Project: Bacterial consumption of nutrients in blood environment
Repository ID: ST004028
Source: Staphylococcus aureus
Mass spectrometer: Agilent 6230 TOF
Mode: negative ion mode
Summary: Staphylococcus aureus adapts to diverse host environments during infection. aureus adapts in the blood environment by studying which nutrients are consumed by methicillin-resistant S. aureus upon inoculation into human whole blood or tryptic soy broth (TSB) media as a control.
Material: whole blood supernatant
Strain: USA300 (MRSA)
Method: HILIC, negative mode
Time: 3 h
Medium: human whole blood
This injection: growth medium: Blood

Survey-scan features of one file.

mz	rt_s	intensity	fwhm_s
674.858	431	6.7e3	72
690.860	431	6.5e3	8
918.805	433	1.0e4	63
816.816	433	9.0e3	75
1062.755	433	7.2e3	84
646.855	435	1.2e4	171
1096.755	435	1.1e4	71
783.836	435	6.5e3	11
401.914	435	6.4e3	117
1164.744	436	9.0e3	58
884.805	436	8.7e3	52
824.806	437	2.8e4	94
706.853	437	1.1e4	37
994.768	437	7.4e3	84
926.786	437	7.4e3	43
892.794	438	2.1e4	82
960.781	438	1.6e4	82
1028.768	438	1.2e4	72
748.827	438	1.1e4	83
858.782	438	9.8e3	116
757.824	438	9.0e3	93
1180.721	438	7.8e3	82
910.805	438	7.6e3	17
1130.748	438	7.0e3	32
1138.736	438	6.9e3	87
654.841	438	6.1e3	27
1070.750	439	7.9e3	65
638.863	441	1.1e4	41
893.802	441	6.7e3	83
1104.742	441	6.2e3	89
706.828	442	1.0e4	63
866.790	442	9.6e3	105
537.889	442	7.5e3	117
1002.765	442	7.2e3	83
722.826	443	8.5e3	38
934.777	444	9.3e3	87
758.820	444	7.7e3	80
402.908	446	7.1e3	57
111.860	446	6.7e3	7
1035.781	447	8.1e3	9
